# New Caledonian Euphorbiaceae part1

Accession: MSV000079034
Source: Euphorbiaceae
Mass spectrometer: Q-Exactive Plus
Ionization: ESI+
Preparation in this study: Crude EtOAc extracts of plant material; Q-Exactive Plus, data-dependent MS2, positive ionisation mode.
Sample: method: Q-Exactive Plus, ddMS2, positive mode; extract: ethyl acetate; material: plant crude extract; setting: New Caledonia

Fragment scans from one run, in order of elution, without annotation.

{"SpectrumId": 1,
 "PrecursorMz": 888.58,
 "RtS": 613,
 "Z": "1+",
 "mz": [477.2312,478.2367,479.2477,507.2383,509.2604,510.2632,523.2325,535.2324,537.2521,538.2564,549.2529,550.2574,551.2668,567.2599,577.2448,578.2538,581.1991,593.2772,595.2559,609.2718,610.2790,611.2867],
 "intensity": [18,8,2,5,3,5,3,2,12,4,16,9,89,10,4,3,3,5,3,8,45,100]}

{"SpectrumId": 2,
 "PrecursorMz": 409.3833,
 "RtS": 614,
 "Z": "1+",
 "mz": [69.0704,81.0704,83.0862,95.0859,107.0857,109.1014,111.1171,121.1013,123.1170,133.1012,135.1169,137.1325,147.1168,149.1325,161.1322,163.1481,175.1483,177.1637,191.1792,203.1793,217.1950,409.3833],
 "intensity": [19,48,16,100,28,82,13,33,52,18,32,43,17,30,18,32,15,15,21,17,21,17]}

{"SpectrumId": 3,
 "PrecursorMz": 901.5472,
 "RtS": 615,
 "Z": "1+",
 "mz": [69.0707,81.0702,83.0858,489.1882,491.2054,499.2113,517.2250,518.2250,519.2410,529.2234,535.2305,545.2170,546.2214,562.2158,563.2286,564.2316,591.2536,595.2533,605.2352,622.2406,623.2496,624.2497],
 "intensity": [6,4,4,6,4,6,7,5,6,8,5,8,6,4,100,22,5,5,5,9,22,6]}

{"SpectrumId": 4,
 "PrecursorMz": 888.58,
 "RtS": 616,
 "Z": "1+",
 "mz": [477.2292,478.2358,479.2451,507.2381,509.2574,510.2622,523.2300,533.2565,537.2499,538.2563,549.2507,550.2563,551.2655,552.2685,567.2603,577.2448,578.2525,593.2760,595.2559,609.2720,610.2789,611.2863],
 "intensity": [17,8,2,5,2,5,3,2,11,3,9,5,92,2,9,3,3,5,3,4,44,100]}

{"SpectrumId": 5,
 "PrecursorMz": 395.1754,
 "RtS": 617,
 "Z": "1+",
 "mz": [57.0705,64.0925,69.0704,81.0703,95.0858,96.0811,98.0967,99.1002,107.0859,109.1013,145.1012,159.1165,173.1324,182.1539,311.1169,312.1205,395.1752],
 "intensity": [3,6,3,4,3,2,100,3,2,3,3,3,2,17,55,5,3]}

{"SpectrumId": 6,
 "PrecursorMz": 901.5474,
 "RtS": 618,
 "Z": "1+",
 "mz": [63.9111,69.0704,489.1868,490.1955,499.2121,517.2234,518.2283,519.2419,527.2061,529.2241,535.2394,545.2179,549.2020,562.2186,563.2289,564.2327,595.2559,605.2396,606.2427,622.2418,623.2503,624.2523],
 "intensity": [10,7,6,5,9,9,4,6,5,12,5,10,4,4,100,23,9,25,5,10,31,7]}

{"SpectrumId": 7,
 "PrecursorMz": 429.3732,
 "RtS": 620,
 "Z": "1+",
 "mz": [57.0706,69.0705,71.0861,81.0703,83.0861,85.1015,95.0859,109.1019,149.0961,159.1174,163.1116,164.0832,165.0910,166.0944,175.1112,177.0909,177.1274,191.1063,201.1275,205.1226,219.1380,311.2940],
 "intensity": [17,5,15,7,4,7,9,5,9,3,13,8,100,6,5,13,3,11,4,12,5,7]}

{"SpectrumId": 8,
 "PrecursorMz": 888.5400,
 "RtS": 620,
 "mz": [477.1792,477.2345,478.1888,478.2372,507.2449,510.2724,521.1835,523.2391,533.2585,534.2646,537.2154,549.2078,550.2222,551.2684,567.2620,580.1934,581.2013,582.2087,593.2761,609.2346,610.2764,611.2874],
 "intensity": [23,8,4,6,5,4,5,5,9,5,13,30,9,89,10,6,56,9,11,15,44,100]}

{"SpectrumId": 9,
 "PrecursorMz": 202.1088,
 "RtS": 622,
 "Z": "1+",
 "mz": [68.0499,79.0294,93.0450,119.0605,120.0555,121.0636,134.0711,145.1010,161.0820,162.0873,179.0925,202.1084],
 "intensity": [3,5,6,2,15,4,4,3,100,5,5,13]}

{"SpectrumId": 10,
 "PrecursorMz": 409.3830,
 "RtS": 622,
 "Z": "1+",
 "mz": [69.0704,81.0703,83.0859,95.0858,107.0858,109.1014,111.1169,119.0857,121.1011,123.1168,135.1169,137.1324,147.1167,149.1322,161.1324,163.1482,175.1479,177.1635,191.1790,203.1797,205.1946,217.1950],
 "intensity": [16,41,12,82,18,100,14,11,29,42,30,26,14,29,15,13,11,13,24,23,20,16]}

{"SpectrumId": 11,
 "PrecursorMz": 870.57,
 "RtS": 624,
 "mz": [459.2172,460.2242,461.2333,491.2442,492.2521,505.2183,519.2381,520.2436,531.2386,532.2463,533.2544,534.2559,560.2412,565.2801,577.2449,591.2584,592.2675,593.2753],
 "intensity": [18,9,4,2,5,3,10,3,8,4,100,2,3,2,3,3,39,62]}

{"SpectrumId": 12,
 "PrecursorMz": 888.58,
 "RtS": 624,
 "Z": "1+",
 "mz": [69.0704,477.2369,478.2393,507.2397,510.2620,523.2344,533.2531,537.2553,538.2564,549.2555,550.2585,551.2670,552.2671,567.2613,577.2459,578.2521,581.2012,593.2783,595.2505,609.2707,610.2799,611.2866],
 "intensity": [3,20,9,4,6,4,4,11,4,15,9,100,3,6,5,4,14,7,3,11,51,70]}

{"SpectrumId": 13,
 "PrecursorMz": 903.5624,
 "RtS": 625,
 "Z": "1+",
 "mz": [459.2177,460.2253,461.2310,473.2337,487.2597,492.2522,493.2569,505.2221,515.2437,519.2391,520.2448,531.2402,533.2559,547.2780,548.2805,565.2463,575.2665,591.2607,592.2660,593.2759,606.2856,635.2872],
 "intensity": [35,100,27,20,9,61,17,25,14,61,29,17,32,19,10,15,21,30,25,38,10,12]}

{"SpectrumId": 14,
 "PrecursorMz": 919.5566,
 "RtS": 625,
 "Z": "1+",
 "mz": [420.2314,448.2610,460.2246,475.2105,477.2731,491.2445,492.2489,503.2452,504.2518,505.2609,506.2672,507.2770,515.2445,518.2302,519.2805,521.2108,531.2391,535.2621,549.2489,563.2657,564.2686,651.2806],
 "intensity": [16,13,14,25,48,100,22,48,25,23,20,15,17,43,60,16,23,34,21,76,15,17]}

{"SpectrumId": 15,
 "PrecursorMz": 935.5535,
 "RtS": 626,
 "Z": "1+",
 "mz": [420.2318,448.2693,452.2210,461.2350,465.2281,476.2621,477.2694,491.2027,492.2089,493.2225,503.2446,504.2512,507.2786,519.2403,534.2281,535.2749,537.2452,551.2582,565.2450,579.2612,580.2670,591.2616],
 "intensity": [15,16,13,21,30,9,12,10,13,16,100,41,15,11,29,26,9,19,13,47,13,11]}

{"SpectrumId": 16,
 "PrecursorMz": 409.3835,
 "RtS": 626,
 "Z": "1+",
 "mz": [69.0703,81.0702,83.0860,95.0859,107.0857,109.1015,111.1167,119.0855,121.1015,123.1170,133.1013,135.1167,137.1327,147.1166,149.1326,161.1325,163.1482,191.1795,203.1789,205.1953,217.1951,409.3875],
 "intensity": [21,36,14,100,26,95,17,9,31,33,15,38,23,17,33,15,14,24,26,24,17,11]}

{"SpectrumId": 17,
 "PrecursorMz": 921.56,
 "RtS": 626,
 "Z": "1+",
 "mz": [461.2307,475.2084,476.2118,477.2626,478.2762,491.2435,492.2473,493.2505,503.2434,504.2487,505.2588,506.2657,507.2724,518.2260,519.2292,519.2784,520.2842,535.2758,536.2645,550.2530,563.2653,564.2676],
 "intensity": [22,23,33,34,42,75,100,31,31,40,31,31,28,30,29,24,63,30,37,22,41,73]}

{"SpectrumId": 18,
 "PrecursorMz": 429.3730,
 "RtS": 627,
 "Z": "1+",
 "mz": [57.0705,67.0548,69.0706,71.0861,81.0704,83.0860,85.1016,95.0858,109.1015,137.0961,149.0961,163.1116,164.0831,165.0909,166.0947,175.1117,177.0911,191.1066,201.1278,205.1223,219.1376,311.2951],
 "intensity": [17,3,5,13,6,4,6,7,3,3,9,13,12,100,4,5,12,12,3,13,5,6]}

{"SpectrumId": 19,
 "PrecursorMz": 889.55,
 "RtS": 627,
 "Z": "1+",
 "mz": [69.0704,477.1886,478.1904,479.1954,509.2217,521.1848,522.1904,525.2145,537.2108,538.2131,549.2113,550.2210,551.2540,552.2603,578.2125,580.1920,581.2017,582.2015,609.2352,610.2491,611.2886,612.2908],
 "intensity": [6,51,25,6,8,11,8,6,26,13,57,30,46,8,8,10,100,46,29,54,46,6]}

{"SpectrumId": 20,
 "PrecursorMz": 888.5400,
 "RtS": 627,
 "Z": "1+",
 "mz": [476.2173,477.1896,478.1925,505.2273,509.2235,521.1847,521.2125,533.2586,537.2119,549.2154,550.2531,551.2349,565.2465,578.2142,580.1935,581.2014,582.1991,593.2760,608.2625,609.2556,610.2438,611.2703],
 "intensity": [6,51,11,7,8,8,7,6,29,52,21,18,7,6,11,100,19,7,13,40,47,11]}

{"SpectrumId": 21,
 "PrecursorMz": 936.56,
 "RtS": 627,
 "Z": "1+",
 "mz": [420.2313,447.2121,452.2221,461.2340,462.2361,465.2286,466.2315,492.2071,493.2137,503.2443,504.2494,505.2563,507.2814,534.2142,535.2641,551.2536,565.2425,579.2612,580.2650,591.2609,592.2634,607.2549],
 "intensity": [15,12,14,23,14,33,19,21,25,100,79,24,14,27,38,21,14,53,34,32,19,12]}

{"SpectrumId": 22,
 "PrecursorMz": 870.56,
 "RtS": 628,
 "mz": [459.2174,460.2240,461.2317,491.2456,492.2518,505.2202,519.2391,520.2446,531.2403,532.2451,533.2549,560.2419,565.2820,577.2452,591.2598,592.2679,593.2758],
 "intensity": [17,7,3,2,4,2,9,2,6,5,100,2,2,3,3,34,55]}

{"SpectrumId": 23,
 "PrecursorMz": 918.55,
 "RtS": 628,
 "mz": [420.2307,448.2701,452.2196,460.2248,475.2112,477.2708,491.2444,503.2446,504.2535,505.2619,506.2684,515.2448,518.2307,519.2770,521.2136,531.2394,535.2654,549.2501,563.2656,604.2677,607.2549,651.2823],
 "intensity": [16,14,13,14,31,49,100,63,14,19,17,15,43,64,15,24,37,21,73,12,15,17]}

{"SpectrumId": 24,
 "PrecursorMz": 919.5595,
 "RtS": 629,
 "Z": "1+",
 "mz": [420.2303,448.2689,460.2263,475.2101,477.2717,491.2440,492.2495,503.2448,504.2518,505.2625,506.2683,507.2762,515.2449,518.2302,519.2795,521.2124,531.2397,535.2644,549.2490,563.2655,564.2690,651.2814],
 "intensity": [24,17,16,29,47,100,22,41,19,23,19,15,16,41,60,14,23,44,17,74,14,20]}

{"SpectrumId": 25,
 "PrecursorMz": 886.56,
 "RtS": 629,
 "mz": [69.0704,459.2178,473.2350,475.2098,476.2157,505.2240,519.2339,531.2386,533.2578,535.2321,546.2294,547.2334,548.2381,549.2495,565.2444,579.2228,580.2251,592.2693,593.2769,607.2518,608.2610,609.2708],
 "intensity": [9,11,8,28,9,15,10,14,46,17,8,73,41,100,20,87,21,18,44,24,47,63]}

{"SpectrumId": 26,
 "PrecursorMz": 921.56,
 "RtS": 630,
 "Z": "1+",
 "mz": [476.2108,477.2740,478.2733,491.2432,492.2475,493.2527,503.2436,504.2502,505.2581,506.2660,507.2733,518.2261,519.2322,520.2840,532.2419,535.2762,536.2661,550.2542,563.2661,564.2688,565.2748,652.2844],
 "intensity": [35,42,60,69,100,30,29,42,33,30,25,28,39,68,24,34,46,20,42,71,21,20]}

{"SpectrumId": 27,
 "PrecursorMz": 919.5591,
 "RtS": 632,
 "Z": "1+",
 "mz": [420.2313,452.2216,460.2261,475.2126,476.2087,477.2632,491.2453,492.2522,503.2455,504.2538,505.2632,506.2712,518.2315,519.2727,521.2150,531.2391,535.2634,536.2430,545.2559,549.2493,563.2665,651.2830],
 "intensity": [28,26,17,48,23,36,77,21,63,26,19,17,100,39,24,22,48,18,14,25,70,25]}

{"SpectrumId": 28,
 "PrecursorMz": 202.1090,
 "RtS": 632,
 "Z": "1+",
 "mz": [68.0502,79.0297,93.0453,119.0609,120.0559,121.0638,134.0716,159.1169,161.0823,162.0871,179.0930,202.1092],
 "intensity": [4,6,7,3,13,4,4,3,100,6,5,13]}

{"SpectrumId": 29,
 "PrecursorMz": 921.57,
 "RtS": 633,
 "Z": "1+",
 "mz": [420.2305,421.2351,475.2112,476.2144,478.2674,491.2439,492.2484,493.2511,503.2455,504.2505,505.2577,506.2679,518.2303,519.2284,520.2797,535.2646,536.2650,537.2397,563.2646,564.2688,565.2725,652.2871],
 "intensity": [27,29,34,47,26,52,78,24,37,63,24,26,73,100,30,38,41,26,40,68,23,34]}

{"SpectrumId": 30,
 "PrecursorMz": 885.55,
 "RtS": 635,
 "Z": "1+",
 "mz": [69.0705,83.0863,97.1017,225.1399,226.1459,473.2316,487.2132,501.2332,503.2390,505.2227,519.2366,530.2269,531.2384,534.2282,535.2282,546.2264,547.2346,548.2395,575.2277,606.2426,607.2567,608.2597],
 "intensity": [7,2,3,3,2,5,6,12,6,2,7,6,5,3,2,14,100,23,7,2,30,6]}

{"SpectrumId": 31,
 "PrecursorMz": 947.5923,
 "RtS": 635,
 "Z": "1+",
 "mz": [485.2342,515.2448,531.2398,535.2328,545.2556,546.2197,547.2289,549.2497,559.2345,563.2660,564.2691,575.2661,581.2797,591.2606,592.2659,608.2626,609.2709,610.2754,619.2565,620.2603,651.2829,669.2925],
 "intensity": [9,18,16,13,17,7,7,9,22,36,8,21,16,100,18,21,35,9,57,8,32,12]}

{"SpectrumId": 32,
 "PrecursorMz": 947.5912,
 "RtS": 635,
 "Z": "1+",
 "mz": [515.2452,531.2393,532.2449,535.2320,545.2560,559.2348,560.2369,563.2663,564.2698,575.2659,576.2702,581.2789,591.2607,592.2650,608.2637,609.2703,610.2749,619.2559,620.2589,651.2822,652.2860,669.2913],
 "intensity": [17,18,11,11,19,24,13,36,22,23,12,14,100,59,14,42,23,49,30,28,18,14]}

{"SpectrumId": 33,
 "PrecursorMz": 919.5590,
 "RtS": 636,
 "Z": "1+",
 "mz": [420.2312,452.2206,460.2247,475.2122,476.2168,477.2633,485.2341,491.2448,492.2477,503.2465,504.2531,515.2444,518.2314,519.2757,521.2144,531.2402,535.2379,549.2476,559.2331,563.2658,591.2610,651.2816],
 "intensity": [30,19,19,42,16,27,16,64,15,60,24,18,100,24,21,49,37,18,21,56,23,25]}

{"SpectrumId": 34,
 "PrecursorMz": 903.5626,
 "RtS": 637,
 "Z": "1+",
 "mz": [459.2168,460.2250,461.2306,473.2326,492.2526,493.2562,505.2207,515.2446,519.2384,520.2443,531.2383,533.2548,547.2767,548.2807,575.2682,591.2595,592.2644,593.2748,606.2829,635.2861,825.5295,826.5341],
 "intensity": [25,100,32,15,62,14,29,10,59,29,12,21,18,8,10,26,14,17,14,22,22,8]}

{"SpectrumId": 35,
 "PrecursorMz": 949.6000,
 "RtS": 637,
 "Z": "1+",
 "mz": [516.2485,532.2426,546.2590,560.2361,563.2663,564.2698,565.2717,575.2645,576.2701,582.2814,591.2599,592.2635,593.2665,609.2685,610.2728,611.2778,619.2550,620.2580,621.2610,651.2817,652.2841,670.2934],
 "intensity": [19,20,15,26,21,31,13,13,22,13,57,100,31,33,39,15,25,48,14,18,33,13]}

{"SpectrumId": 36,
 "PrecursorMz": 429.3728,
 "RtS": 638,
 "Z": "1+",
 "mz": [57.0706,69.0705,71.0861,81.0704,83.0860,85.1017,95.0858,97.1014,109.1015,149.0959,163.1118,164.0833,165.0909,166.0945,175.1117,177.0909,191.1063,205.1222,219.1378,311.2937],
 "intensity": [17,6,11,6,2,7,7,2,5,9,11,11,100,6,6,11,15,12,7,6]}

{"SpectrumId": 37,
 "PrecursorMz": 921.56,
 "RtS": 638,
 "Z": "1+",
 "mz": [460.2217,477.2676,478.2734,485.2345,486.2393,492.2489,503.2432,504.2502,505.2578,514.2323,515.2424,516.2468,519.2289,531.2394,532.2423,533.2454,559.2331,560.2376,561.2388,591.2604,592.2636,593.2682],
 "intensity": [13,19,11,18,23,11,17,26,13,18,28,31,11,57,100,32,27,52,19,20,45,16]}

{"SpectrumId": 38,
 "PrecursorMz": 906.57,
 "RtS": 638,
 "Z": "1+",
 "mz": [460.2238,461.2280,462.2324,463.2382,492.2524,493.2556,494.2592,506.2247,507.2288,519.2376,520.2419,521.2462,522.2499,534.2569,535.2613,548.2801,549.2808,594.2771,608.2916,636.2877,637.2913,827.5386],
 "intensity": [61,100,74,15,22,49,40,27,23,19,52,51,22,15,14,15,17,14,13,15,17,24]}

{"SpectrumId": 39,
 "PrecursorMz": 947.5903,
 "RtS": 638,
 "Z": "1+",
 "mz": [515.2444,519.2384,531.2394,532.2443,535.2337,545.2552,549.2527,559.2333,563.2657,564.2723,575.2665,581.2784,591.2603,592.2637,607.2535,608.2620,609.2703,610.2740,619.2552,620.2584,651.2813,669.2920],
 "intensity": [17,10,18,9,14,18,9,22,36,8,22,14,100,22,7,17,39,9,51,10,35,12]}

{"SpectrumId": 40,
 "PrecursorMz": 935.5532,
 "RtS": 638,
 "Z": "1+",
 "mz": [81.0703,459.2153,476.2572,491.2072,492.2078,501.2261,503.2446,504.2480,519.2399,520.2477,547.2271,551.2261,575.2702,591.2606,592.2635,606.2847,607.2518,608.2562],
 "intensity": [2,5,6,6,4,2,100,22,7,12,7,4,4,15,2,8,9,2]}

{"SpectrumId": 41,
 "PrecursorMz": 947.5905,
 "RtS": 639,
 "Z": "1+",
 "mz": [515.2443,531.2399,532.2443,535.2331,545.2553,559.2338,560.2394,563.2665,564.2708,575.2663,576.2712,581.2779,591.2605,592.2635,608.2629,609.2703,610.2758,619.2556,620.2586,651.2820,652.2845,669.2944],
 "intensity": [18,20,16,14,20,22,14,33,20,22,13,13,100,60,16,47,23,49,26,28,22,12]}

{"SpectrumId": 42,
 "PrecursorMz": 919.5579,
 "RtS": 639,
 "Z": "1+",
 "mz": [459.2182,460.2245,475.2037,476.2623,477.2711,485.2342,503.2450,504.2516,513.2281,515.2451,516.2488,518.2322,531.2397,532.2433,541.2231,559.2344,560.2370,591.2604,592.2641,599.2657,627.2626,659.2875],
 "intensity": [8,5,6,15,7,22,28,16,15,28,5,6,100,21,7,49,9,46,11,8,6,10]}

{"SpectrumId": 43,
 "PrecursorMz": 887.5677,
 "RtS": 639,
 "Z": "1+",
 "mz": [81.0704,459.2177,460.2202,473.2331,487.2516,515.2445,517.2574,519.2399,531.2401,532.2468,533.2554,534.2612,548.2308,549.2492,575.2632,592.2683,593.2759,594.2784,608.2581,609.2742,827.5445,887.5593],
 "intensity": [15,34,14,25,15,14,9,9,14,12,100,18,17,24,23,57,85,14,13,19,18,18]}

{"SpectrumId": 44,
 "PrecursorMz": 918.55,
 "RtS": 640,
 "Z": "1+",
 "mz": [459.2180,460.2277,474.2017,475.2085,476.2632,477.2747,485.2337,503.2447,504.2526,513.2289,515.2449,518.2309,531.2393,535.2366,541.2225,559.2339,579.2625,591.2603,599.2656,627.2604,639.2814,659.2861],
 "intensity": [6,4,6,10,14,6,22,48,15,14,28,4,100,7,9,48,8,44,7,6,5,11]}

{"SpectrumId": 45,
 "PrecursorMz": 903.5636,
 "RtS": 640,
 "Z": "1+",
 "mz": [459.2177,460.2254,461.2307,473.2334,492.2524,493.2547,505.2207,506.2231,515.2458,519.2391,520.2450,533.2552,546.2609,547.2731,548.2779,575.2676,591.2597,593.2766,606.2834,635.2863,703.3506,825.5325],
 "intensity": [23,100,29,12,63,12,30,5,6,55,29,16,6,20,8,10,7,14,13,21,6,10]}

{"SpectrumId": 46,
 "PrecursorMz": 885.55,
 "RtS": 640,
 "mz": [95.0858,459.2158,460.2227,473.2370,501.2263,503.2468,515.2426,517.2584,519.2399,532.2436,533.2490,546.2277,547.2318,548.2383,549.2448,592.2632,593.2742,606.2514,607.2528,825.5347,826.5432,885.5457],
 "intensity": [6,26,18,26,13,7,7,6,25,6,19,16,100,26,14,19,19,8,27,67,29,44]}

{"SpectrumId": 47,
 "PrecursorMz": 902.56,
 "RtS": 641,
 "mz": [459.2170,460.2252,461.2328,473.2334,487.2479,492.2517,505.2203,515.2438,519.2384,520.2455,531.2381,533.2546,545.2560,547.2723,548.2786,575.2664,591.2598,593.2758,606.2830,635.2857,703.3486,825.5311],
 "intensity": [28,100,15,20,8,71,33,11,62,20,5,19,5,22,5,14,12,16,15,21,7,13]}

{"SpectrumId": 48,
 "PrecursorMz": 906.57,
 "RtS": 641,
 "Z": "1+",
 "mz": [460.2241,461.2284,462.2324,463.2386,492.2530,493.2556,494.2582,505.2213,506.2249,507.2284,519.2379,520.2423,521.2462,522.2521,534.2599,535.2605,540.2363,548.2741,549.2837,595.2824,637.2932,827.5353],
 "intensity": [58,100,70,18,22,54,43,20,34,22,20,52,51,20,17,15,18,15,16,13,20,16]}

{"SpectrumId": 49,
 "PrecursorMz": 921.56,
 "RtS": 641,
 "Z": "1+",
 "mz": [460.2204,476.2619,477.2632,485.2337,486.2385,503.2445,504.2481,505.2543,513.2284,514.2333,515.2427,516.2474,531.2393,532.2425,533.2456,559.2342,560.2375,561.2388,591.2593,592.2639,593.2673,660.2898],
 "intensity": [10,13,21,17,26,15,30,17,10,16,22,30,57,100,32,25,50,15,21,47,14,12]}

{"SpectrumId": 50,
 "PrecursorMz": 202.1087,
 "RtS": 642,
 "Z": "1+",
 "mz": [79.0296,93.0451,95.0606,114.9562,119.0607,120.0558,121.0639,134.0712,161.0821,162.0867,175.0976,179.0928,202.1087],
 "intensity": [5,4,2,2,4,15,5,3,100,4,3,5,12]}

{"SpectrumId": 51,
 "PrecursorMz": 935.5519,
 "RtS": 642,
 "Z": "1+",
 "mz": [476.2585,492.2498,501.2267,503.2442,504.2490,519.2437,520.2470,531.2405,547.2313,548.2399,551.2272,579.2552,606.2844,607.2549],
 "intensity": [9,6,2,100,22,10,16,2,11,5,2,2,10,8]}

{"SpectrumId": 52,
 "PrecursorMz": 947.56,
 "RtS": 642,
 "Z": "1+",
 "mz": [472.2271,473.2319,475.2139,476.2205,503.2412,504.2159,515.2465,531.2399,532.2493,533.2511,535.2330,545.2573,559.2367,563.2682,575.2632,591.2595,592.2612,608.2604,609.2698,619.2558,651.2819,669.2914],
 "intensity": [25,26,23,21,15,15,25,33,25,17,37,25,25,36,18,100,21,16,45,51,41,15]}

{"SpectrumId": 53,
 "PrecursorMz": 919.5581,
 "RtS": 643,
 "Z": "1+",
 "mz": [459.2168,460.2224,476.2595,477.2676,485.2331,503.2443,504.2502,513.2291,515.2444,516.2491,518.2307,531.2393,532.2429,541.2236,545.2572,559.2339,560.2368,591.2603,592.2637,599.2635,627.2634,659.2884],
 "intensity": [6,5,20,8,22,41,20,14,26,4,5,100,18,9,6,45,10,47,9,7,5,9]}

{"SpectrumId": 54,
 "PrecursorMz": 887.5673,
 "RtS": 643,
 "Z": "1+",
 "mz": [81.0703,459.2162,460.2211,473.2329,505.2239,515.2424,517.2585,519.2369,531.2409,532.2441,533.2552,534.2596,547.2361,548.2352,549.2501,575.2640,592.2682,593.2753,594.2814,609.2634,827.5284,887.5581],
 "intensity": [13,25,15,18,12,12,11,17,21,11,100,33,12,28,31,16,54,90,21,17,14,11]}

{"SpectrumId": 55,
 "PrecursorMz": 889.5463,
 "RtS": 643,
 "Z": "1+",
 "mz": [69.0704,477.1920,487.2122,489.2253,505.2218,506.2254,515.2055,517.2223,518.2233,523.2300,533.2170,534.2170,543.2006,549.2149,550.2266,551.2264,561.2127,562.2170,593.2373,594.2612,610.2560,611.2460],
 "intensity": [5,3,14,3,19,4,4,16,3,4,100,20,4,4,3,8,24,5,17,4,3,6]}

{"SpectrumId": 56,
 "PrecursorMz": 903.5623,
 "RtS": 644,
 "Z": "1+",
 "mz": [459.2165,460.2249,461.2301,473.2340,492.2522,493.2559,503.2440,505.2206,515.2438,519.2386,520.2442,531.2388,533.2548,547.2728,548.2762,575.2668,591.2595,592.2645,593.2758,606.2826,635.2850,825.5294],
 "intensity": [26,100,30,14,64,13,8,36,13,62,29,16,23,24,9,15,12,7,16,15,20,11]}

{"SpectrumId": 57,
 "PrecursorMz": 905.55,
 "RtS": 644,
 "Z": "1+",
 "mz": [459.2159,460.2243,461.2284,462.2339,492.2551,493.2556,505.2226,506.2263,519.2380,520.2430,521.2494,523.2352,532.2442,534.2596,539.2290,540.2356,541.2408,548.2775,549.2049,567.2224,576.2687,636.2871],
 "intensity": [18,81,100,26,29,52,88,40,36,55,29,33,19,18,51,95,19,20,22,41,18,24]}

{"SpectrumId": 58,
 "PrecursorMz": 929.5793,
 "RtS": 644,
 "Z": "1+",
 "mz": [459.2179,517.2228,518.2286,519.2381,531.2386,532.2417,550.2559,575.2304,576.2349,577.2433,589.2437,590.2520,591.2597,592.2635,650.2732,651.2804,652.2853],
 "intensity": [2,7,5,2,21,5,2,2,2,4,2,10,100,21,13,44,10]}

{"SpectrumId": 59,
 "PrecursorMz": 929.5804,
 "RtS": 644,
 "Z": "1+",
 "mz": [458.2090,459.2156,517.2242,518.2285,519.2343,531.2394,532.2433,576.2407,577.2446,578.2482,590.2511,591.2607,592.2640,593.2673,650.2747,651.2808,652.2845,653.2900],
 "intensity": [2,3,7,6,3,21,9,4,7,2,10,100,52,8,12,45,25,5]}

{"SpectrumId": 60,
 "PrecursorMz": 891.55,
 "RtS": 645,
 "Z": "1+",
 "mz": [69.0705,462.2008,478.1943,487.2108,488.2180,505.2227,506.2280,507.2272,517.2212,518.2256,519.2266,533.2185,534.2216,535.2248,551.2245,552.2302,561.2124,562.2159,563.2175,593.2383,594.2435,595.2449],
 "intensity": [7,6,5,10,14,11,16,5,9,17,5,60,100,30,5,6,11,23,5,7,15,6]}

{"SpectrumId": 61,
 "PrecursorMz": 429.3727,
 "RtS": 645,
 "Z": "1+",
 "mz": [57.0706,69.0706,71.0861,81.0703,83.0861,85.1016,95.0861,109.1014,137.0960,149.0962,163.1115,164.0831,165.0910,166.0947,175.1117,177.0913,191.1064,205.1223,219.1386,311.2938],
 "intensity": [17,3,12,8,2,8,7,7,2,11,14,12,100,3,6,11,10,14,3,10]}

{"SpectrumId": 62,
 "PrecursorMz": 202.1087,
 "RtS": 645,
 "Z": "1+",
 "mz": [79.0295,93.0452,95.0607,114.9563,119.0605,120.0557,121.0632,134.0709,161.0821,162.0870,179.0922,202.1089],
 "intensity": [5,6,4,3,3,16,4,4,100,6,5,14]}

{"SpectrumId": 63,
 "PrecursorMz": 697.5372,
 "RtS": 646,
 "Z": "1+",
 "mz": [81.0705,93.0704,203.1034,219.0497,239.1249,262.2520,262.3275,311.2944,317.1372,317.1718,318.1748,335.1823,481.8600,697.5269],
 "intensity": [3,3,4,3,52,4,3,12,4,100,5,5,2,4]}
